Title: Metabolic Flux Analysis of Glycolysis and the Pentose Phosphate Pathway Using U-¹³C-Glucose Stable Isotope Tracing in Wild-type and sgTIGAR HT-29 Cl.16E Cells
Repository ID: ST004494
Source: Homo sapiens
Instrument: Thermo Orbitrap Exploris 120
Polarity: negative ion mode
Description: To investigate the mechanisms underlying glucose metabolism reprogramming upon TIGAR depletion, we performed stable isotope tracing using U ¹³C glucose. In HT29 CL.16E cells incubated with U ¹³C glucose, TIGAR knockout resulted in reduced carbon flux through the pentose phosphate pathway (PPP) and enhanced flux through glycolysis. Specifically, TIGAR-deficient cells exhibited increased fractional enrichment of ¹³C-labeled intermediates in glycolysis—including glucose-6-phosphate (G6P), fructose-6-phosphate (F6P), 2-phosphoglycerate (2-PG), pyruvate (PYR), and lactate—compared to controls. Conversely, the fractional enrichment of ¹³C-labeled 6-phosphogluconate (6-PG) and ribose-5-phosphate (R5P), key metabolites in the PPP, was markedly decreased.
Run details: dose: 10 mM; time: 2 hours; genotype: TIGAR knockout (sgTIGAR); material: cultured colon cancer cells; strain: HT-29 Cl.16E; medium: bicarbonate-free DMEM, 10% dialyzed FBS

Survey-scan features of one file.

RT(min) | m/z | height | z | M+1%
0.03 | 112.052 | 4.1e5 | - | -
0.06 | 232.975 | 4.6e5 | - | -
0.06 | 162.839 | 2.9e5 | - | -
0.07 | 160.842 | 3.2e5 | - | -
0.07 | 187.861 | 2.4e5 | - | -
0.07 | 112.052 | 4.3e5 | - | -
0.11 | 168.989 | 6.7e5 | - | -
0.12 | 112.052 | 4.3e5 | - | -
0.14 | 116.972 | 1.8e5 | - | -
0.15 | 119.947 | 5.1e5 | - | -
0.15 | 134.047 | 2.0e5 | - | -
0.16 | 112.052 | 4.2e5 | - | -
0.16 | 143.991 | 3.7e5 | - | -
0.18 | 121.944 | 1.8e5 | - | -
0.19 | 85.004 | 2.4e5 | - | -
0.19 | 112.052 | 4.0e5 | - | -
0.21 | 112.052 | 4.3e5 | - | -
0.21 | 134.047 | 1.8e5 | - | -
0.22 | 119.947 | 5.0e5 | - | -
0.23 | 73.030 | 2.8e5 | - | -
0.24 | 85.004 | 2.8e5 | - | -
0.28 | 112.052 | 4.4e5 | - | -
0.29 | 143.991 | 3.9e5 | - | -
0.31 | 121.944 | 1.9e5 | - | -
0.33 | 112.052 | 4.4e5 | - | -
0.34 | 915.599 | 4.7e5 | 1 | 64
0.34 | 407.295 | 1.9e6 | 1 | 26
0.34 | 822.932 | 1.4e6 | 1 | 16
0.34 | 425.306 | 1.1e6 | 1 | 27
0.34 | 655.422 | 7.6e5 | 1 | 38
0.34 | 661.439 | 6.5e5 | 1 | 49
0.34 | 165.041 | 6.5e5 | - | -
0.34 | 988.917 | 5.5e5 | - | -
0.34 | 585.329 | 3.2e5 | 1 | 51
0.34 | 463.012 | 2.5e5 | - | -
0.34 | 116.972 | 2.3e5 | - | -
0.34 | 293.175 | 2.2e5 | - | -
0.34 | 682.940 | 2.1e5 | - | -
0.34 | 659.166 | 2.1e5 | - | -
0.34 | 328.968 | 2.0e5 | - | -
0.34 | 402.991 | 2.0e5 | - | -
0.34 | 614.953 | 1.9e5 | - | -
0.35 | 656.947 | 1.7e6 | 1 | 14
0.35 | 443.247 | 1.4e6 | 1 | 23
0.35 | 449.135 | 1.4e6 | 1 | 25
0.35 | 543.296 | 1.3e6 | 1 | 30
0.35 | 611.063 | 9.3e5 | 1 | 26
0.35 | 627.058 | 5.4e5 | 1 | 32
0.35 | 325.217 | 5.3e5 | - | -
0.35 | 297.047 | 5.2e5 | - | -
0.35 | 149.010 | 4.8e5 | - | -
0.35 | 157.123 | 4.0e5 | - | -
0.35 | 243.899 | 3.1e5 | - | -
0.35 | 447.064 | 3.1e5 | - | -
0.35 | 465.009 | 3.0e5 | - | -
0.35 | 429.051 | 2.4e5 | - | -
0.35 | 534.263 | 2.3e5 | - | -
0.35 | 438.949 | 2.3e5 | - | -
0.35 | 595.153 | 2.3e5 | - | -
0.35 | 351.233 | 2.1e5 | - | -
0.35 | 848.535 | 1.5e6 | 1 | 52
0.35 | 555.286 | 1.0e6 | - | -
0.35 | 91.022 | 8.6e5 | - | -
0.35 | 242.176 | 8.3e5 | - | -
0.35 | 862.445 | 7.8e5 | 1 | 77
0.35 | 860.535 | 6.5e5 | 1 | 66
0.35 | 417.322 | 6.4e5 | - | -
0.35 | 375.185 | 6.3e5 | - | -
0.35 | 321.207 | 5.1e5 | - | -
0.35 | 558.260 | 4.8e5 | - | -
0.35 | 299.026 | 4.6e5 | - | -
0.35 | 73.030 | 3.4e5 | - | -
0.35 | 437.240 | 2.7e5 | - | -
0.35 | 158.939 | 2.6e5 | - | -
0.35 | 225.008 | 2.3e5 | - | -
0.35 | 570.260 | 2.0e5 | - | -
0.35 | 518.967 | 1.8e5 | - | -
0.35 | 301.166 | 1.5e6 | - | -
0.35 | 434.266 | 1.3e6 | 1 | 31
0.35 | 402.135 | 7.5e5 | 1 | 23
0.35 | 507.288 | 7.4e5 | - | -
0.35 | 626.039 | 6.6e5 | 1 | 31
0.35 | 373.045 | 5.2e5 | - | -
0.35 | 527.088 | 4.2e5 | - | -
0.35 | 678.386 | 3.9e5 | - | -
0.35 | 529.317 | 3.6e5 | - | -
0.35 | 874.445 | 3.2e5 | - | -
0.35 | 126.905 | 3.1e5 | - | -
0.35 | 390.240 | 3.0e5 | - | -
0.35 | 329.155 | 2.5e5 | - | -
0.35 | 120.032 | 2.1e5 | - | -
0.35 | 358.239 | 2.0e5 | - | -
0.35 | 529.086 | 2.0e5 | - | -
0.35 | 291.091 | 1.9e5 | - | -
0.35 | 128.035 | 1.8e5 | - | -
0.36 | 250.145 | 1.2e6 | - | -
0.36 | 359.165 | 9.9e5 | 1 | 29
0.36 | 233.155 | 8.2e5 | - | -
0.36 | 389.291 | 5.9e5 | - | -
0.36 | 85.004 | 5.5e5 | - | -
0.36 | 421.227 | 5.3e5 | - | -
0.36 | 550.282 | 5.3e5 | - | -
0.36 | 367.231 | 4.6e5 | - | -
0.36 | 367.358 | 4.1e5 | - | -
0.36 | 459.231 | 2.6e5 | - | -
0.36 | 599.021 | 2.1e5 | - | -
0.36 | 116.929 | 1.3e6 | - | -
0.36 | 891.368 | 1.1e6 | - | -
0.36 | 791.487 | 1.0e6 | 1 | 61
0.36 | 425.056 | 9.9e5 | - | -
0.36 | 865.502 | 8.9e5 | 1 | 66
0.36 | 472.056 | 7.9e5 | - | -
0.36 | 911.346 | 6.3e5 | - | -
0.36 | 793.502 | 5.6e5 | - | -
0.36 | 112.052 | 5.4e5 | - | -
0.36 | 547.308 | 5.0e5 | 1 | 52
0.37 | 221.155 | 1.9e6 | - | -
0.37 | 745.502 | 1.6e6 | - | -
0.37 | 773.534 | 1.5e6 | - | -
0.37 | 492.046 | 1.3e6 | - | -
0.37 | 765.264 | 1.2e6 | 1 | 38
0.37 | 112.986 | 9.2e5 | - | -
0.37 | 134.895 | 7.7e5 | - | -
0.37 | 721.239 | 6.4e5 | - | -
0.37 | 893.366 | 6.2e5 | 1 | 53
0.37 | 407.187 | 6.0e5 | - | -
0.37 | 420.145 | 4.4e5 | - | -
0.37 | 421.203 | 4.4e5 | - | -
0.37 | 353.216 | 3.2e5 | - | -
0.37 | 239.060 | 1.3e6 | - | -
0.37 | 713.320 | 1.3e6 | 1 | 38
0.37 | 719.243 | 9.6e5 | - | -
0.37 | 224.028 | 9.4e5 | - | -
0.37 | 850.596 | 8.5e5 | - | -
0.37 | 167.144 | 8.4e5 | - | -
0.37 | 381.232 | 8.4e5 | - | -
0.37 | 731.312 | 7.5e5 | - | -
0.37 | 658.516 | 7.5e5 | - | -
0.37 | 349.144 | 7.1e5 | - | -
0.37 | 297.280 | 6.9e5 | - | -
0.37 | 225.025 | 6.3e5 | - | -
0.37 | 368.977 | 6.3e5 | - | -
0.37 | 659.520 | 6.2e5 | - | -
0.37 | 418.973 | 4.8e5 | - | -
0.37 | 607.158 | 4.5e5 | - | -
0.37 | 477.028 | 3.9e5 | - | -
0.37 | 719.486 | 3.6e5 | - | -
0.38 | 751.248 | 1.9e6 | 1 | 34
0.38 | 729.297 | 1.2e6 | 1 | 44
0.38 | 467.024 | 1.1e6 | - | -
0.38 | 427.053 | 8.0e5 | - | -
0.38 | 561.486 | 6.8e5 | - | -
0.38 | 695.312 | 5.8e5 | - | -
0.38 | 705.296 | 5.5e5 | - | -
0.38 | 318.980 | 5.5e5 | - | -
0.38 | 852.612 | 5.3e5 | - | -
0.38 | 711.306 | 5.1e5 | - | -
0.38 | 295.296 | 4.3e5 | - | -
0.38 | 79.037 | 4.3e5 | - | -
0.38 | 333.150 | 4.2e5 | - | -
0.38 | 78.926 | 3.2e5 | - | -
0.38 | 223.134 | 1.0e6 | - | -
0.38 | 309.174 | 9.6e5 | - | -
0.38 | 309.280 | 8.8e5 | - | -
0.38 | 298.072 | 8.1e5 | - | -
0.38 | 630.485 | 8.0e5 | - | -
0.38 | 338.125 | 6.3e5 | - | -
0.38 | 75.922 | 6.0e5 | - | -
0.38 | 154.991 | 5.6e5 | - | -
0.38 | 266.147 | 5.5e5 | - | -
0.38 | 828.614 | 5.0e5 | - | -
0.38 | 307.264 | 5.0e5 | - | -
0.38 | 299.309 | 4.7e5 | - | -
0.38 | 121.270 | 4.2e5 | - | -
0.38 | 75.812 | 3.6e5 | - | -
0.38 | 284.261 | 3.6e5 | - | -
0.38 | 156.030 | 3.5e5 | - | -
0.38 | 475.262 | 3.4e5 | - | -
0.38 | 130.087 | 2.9e5 | - | -
0.38 | 88.040 | 2.5e5 | - | -
0.39 | 157.024 | 1.6e6 | - | -
0.39 | 842.592 | 1.5e6 | 1 | 46
0.39 | 347.203 | 1.3e6 | - | -
0.39 | 75.700 | 1.1e6 | - | -
0.39 | 840.576 | 1.1e6 | - | -
0.39 | 830.592 | 8.8e5 | - | -
0.39 | 679.280 | 8.8e5 | - | -
0.39 | 865.579 | 7.9e5 | - | -
0.39 | 533.455 | 7.2e5 | - | -
0.39 | 353.200 | 6.6e5 | - | -
0.39 | 803.600 | 6.3e5 | - | -
0.39 | 755.243 | 5.8e5 | - | -
0.39 | 717.471 | 5.8e5 | - | -
0.39 | 753.296 | 5.8e5 | - | -
0.39 | 397.226 | 5.7e5 | - | -
0.39 | 667.281 | 5.6e5 | - | -
0.39 | 727.281 | 5.2e5 | - | -
0.39 | 335.220 | 4.9e5 | - | -
0.39 | 353.210 | 4.3e5 | - | -
0.39 | 470.069 | 4.2e5 | - | -
